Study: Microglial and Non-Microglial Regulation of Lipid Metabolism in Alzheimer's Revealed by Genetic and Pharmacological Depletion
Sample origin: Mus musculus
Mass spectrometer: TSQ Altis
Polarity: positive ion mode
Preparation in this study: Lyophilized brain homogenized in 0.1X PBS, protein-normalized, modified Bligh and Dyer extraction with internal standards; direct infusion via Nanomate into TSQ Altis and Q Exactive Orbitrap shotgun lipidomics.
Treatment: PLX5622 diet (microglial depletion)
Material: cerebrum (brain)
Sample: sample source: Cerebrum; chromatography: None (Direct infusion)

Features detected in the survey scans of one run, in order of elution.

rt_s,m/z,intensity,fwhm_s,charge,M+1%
26,645.2,2.3e5,10,-,-
26,925.8,2.1e5,10,-,-
26,929.7,1.9e5,7,-,-
26,851.9,1.7e5,5,-,-
27,728.1,3.5e5,8,-,-
27,941.4,2.5e5,38,-,-
27,890.2,2.2e5,7,-,-
27,924.8,2.0e5,25,-,-
27,632.8,2.0e5,7,-,-
27,928.0,1.7e5,6,-,-
27,991.4,1.5e5,8,-,-
28,858.7,3.5e5,5,-,-
28,603.4,3.0e5,31,-,-
28,960.7,2.3e5,6,-,-
28,887.7,2.3e5,47,-,-
28,974.1,2.2e5,6,-,-
28,956.9,1.7e5,19,-,-
28,642.6,1.2e5,7,-,-
29,852.5,2.9e5,11,-,-
29,634.4,2.2e5,47,-,-
29,929.0,2.2e5,32,-,-
29,941.8,2.0e5,10,-,-
29,918.8,1.8e5,6,-,-
30,828.3,4.4e5,8,-,-
30,945.2,1.9e5,6,-,-
30,924.0,1.9e5,16,-,-
30,656.1,1.8e5,15,-,-
30,636.5,1.6e5,30,-,-
30,953.5,2.4e5,26,-,-
30,890.7,2.4e5,30,-,-
30,663.0,1.6e5,12,-,-
31,882.1,2.6e5,21,-,-
31,995.6,2.1e5,42,-,-
31,983.9,2.0e5,19,-,-
31,944.3,1.8e5,7,-,-
31,872.9,1.8e5,6,-,-
31,933.9,1.6e5,20,-,-
31,619.7,1.3e5,5,-,-
31,621.7,1.2e5,6,-,-
32,882.8,2.6e5,28,-,-
32,901.9,2.3e5,11,-,-
32,715.6,2.1e5,11,-,-
33,883.8,2.8e5,33,-,-
33,958.6,2.5e5,27,-,-
33,976.3,2.2e5,8,-,-
33,957.6,2.0e5,35,-,-
33,949.8,2.0e5,26,-,-
33,605.0,1.9e5,6,-,-
33,908.0,1.8e5,18,-,-
33,922.9,1.7e5,6,-,-
34,728.6,3.2e5,33,-,-
34,613.4,3.0e5,38,-,-
34,994.8,2.6e5,30,-,-
34,878.3,2.3e5,7,-,-
34,980.7,2.3e5,16,-,-
34,989.8,2.3e5,24,-,-
34,964.1,2.1e5,18,-,-
34,635.3,2.1e5,15,-,-
34,609.1,1.9e5,16,-,-
34,642.4,1.6e5,22,-,-
34,711.9,2.8e5,8,-,-
34,690.8,2.5e5,23,-,-
34,906.0,2.1e5,36,-,-
34,649.6,1.7e5,11,-,-
34,641.8,1.6e5,6,-,-
34,714.2,1.4e5,5,-,-
34,643.9,1.4e5,6,-,-
35,910.8,2.5e5,9,-,-
35,865.9,2.4e5,10,-,-
35,990.9,2.3e5,9,-,-
35,935.0,2.2e5,47,-,-
35,601.0,2.2e5,5,-,-
35,606.4,1.9e5,24,-,-
36,825.1,2.9e5,10,-,-
36,943.1,2.2e5,4,-,-
36,925.7,2.1e5,30,-,-
37,899.6,4.7e5,39,-,-
37,914.3,2.7e5,6,-,-
37,906.8,2.3e5,24,-,-
37,967.8,2.0e5,20,-,-
37,908.8,1.9e5,22,-,-
37,665.9,1.7e5,18,-,-
37,703.9,1.2e5,6,-,-
38,993.2,2.3e5,38,-,-
38,962.5,2.1e5,18,-,-
38,976.7,2.3e5,7,-,-
38,938.7,2.0e5,21,-,-
38,685.0,1.7e5,15,-,-
39,946.1,2.4e5,9,-,-
39,984.8,2.1e5,21,-,-
39,867.8,2.1e5,6,-,-
39,649.2,2.0e5,33,-,-
39,917.9,1.9e5,16,-,-
39,957.2,1.9e5,22,1,87
39,626.4,1.7e5,32,-,-
40,973.1,2.7e5,12,-,-
40,935.9,2.5e5,10,-,-
40,662.2,2.0e5,5,-,-
40,920.8,1.9e5,13,-,-
40,979.2,1.9e5,47,-,-
40,857.2,1.7e5,18,-,-
40,994.2,1.6e5,9,-,-
41,730.3,5.5e5,7,-,-
41,731.8,3.8e5,5,-,-
41,969.8,3.7e5,6,-,-
41,897.5,3.7e5,36,-,-
41,943.6,2.5e5,34,-,-
41,963.0,2.3e5,16,-,-
41,942.2,2.3e5,22,-,-
41,940.7,2.2e5,30,-,-
41,980.2,2.2e5,9,-,-
41,607.0,1.5e5,8,-,-
42,719.4,2.9e5,7,-,-
42,893.7,2.3e5,34,-,-
42,992.5,2.3e5,16,1,98
42,870.2,2.0e5,6,-,-
42,959.9,1.8e5,15,-,-
42,903.3,1.8e5,11,-,-
42,972.8,1.6e5,9,-,-
42,691.4,3.2e5,37,-,-
42,930.0,2.7e5,36,-,-
42,955.6,2.3e5,36,-,-
42,936.5,2.2e5,13,-,-
42,983.6,2.1e5,21,-,-
42,997.3,2.0e5,25,-,-
42,962.1,2.0e5,6,-,-
42,912.0,2.0e5,17,-,-
43,687.8,3.4e5,39,-,-
43,602.4,3.2e5,11,-,-
43,891.8,2.2e5,45,-,-
43,876.2,2.1e5,11,-,-
43,652.3,2.0e5,6,-,-
43,852.9,2.0e5,7,-,-
43,664.1,1.4e5,31,-,-
44,724.4,1.8e6,28,-,-
44,750.4,9.6e5,43,-,-
44,721.5,3.5e5,36,-,-
44,906.5,3.2e5,31,-,-
44,911.7,2.5e5,38,-,-
44,685.5,2.4e5,9,-,-
44,637.0,2.3e5,28,-,-
44,659.2,2.3e5,22,-,-
44,987.5,2.2e5,42,1,99
44,615.8,2.0e5,33,-,-
44,919.5,1.8e5,22,-,-
44,626.7,1.7e5,11,-,-
44,670.9,1.6e5,6,-,-
44,619.8,1.5e5,21,-,-
45,895.2,2.8e5,9,-,-
45,929.5,2.7e5,22,-,-
45,677.6,2.3e5,29,-,-
45,880.2,2.2e5,6,-,-
45,999.3,2.0e5,26,-,-
45,657.6,2.0e5,9,-,-
45,646.0,2.0e5,7,-,-
45,892.2,1.8e5,7,-,-
46,745.1,3.4e5,14,-,-
46,914.1,3.0e5,6,-,-
46,600.9,2.7e5,4,-,-
46,608.6,2.7e5,14,-,-
46,964.9,2.5e5,15,-,-
46,971.7,2.4e5,28,-,-
46,609.5,2.3e5,9,-,-
46,963.8,2.2e5,23,-,-
46,965.6,2.2e5,29,-,-
46,950.3,2.1e5,18,-,-
46,952.9,1.9e5,5,-,-
46,611.1,1.5e5,15,-,-
47,728.2,2.9e5,6,-,-
47,879.6,2.3e5,10,-,-
47,648.5,2.2e5,34,-,-
47,883.2,1.9e5,16,-,-
47,642.7,1.1e5,6,-,-
47,827.8,3.0e5,10,-,-
47,717.3,3.0e5,30,-,-
47,687.1,2.7e5,22,-,-
47,888.5,2.6e5,48,1,84
47,715.3,2.3e5,30,-,-
47,974.7,2.1e5,26,-,-
47,639.6,2.0e5,21,-,-
47,614.5,2.0e5,46,-,-
48,905.5,2.5e5,42,-,-
48,940.3,2.3e5,10,-,-
48,947.2,2.2e5,20,-,-
48,904.8,2.0e5,22,-,-
49,750.6,8.9e5,16,-,-
49,827.0,3.2e5,11,-,-
49,868.1,2.5e5,12,-,-
49,705.7,2.4e5,6,-,-
49,923.9,2.3e5,16,-,-
49,956.7,2.1e5,22,-,-
49,995.3,2.0e5,10,-,-
49,991.4,2.0e5,29,-,-
49,952.5,1.9e5,23,-,-
49,905.1,1.9e5,7,-,-
49,605.1,1.9e5,6,-,-
50,864.9,3.1e5,13,-,-
50,948.6,2.5e5,19,-,-
50,962.7,2.4e5,23,-,-
50,886.7,2.3e5,31,-,-
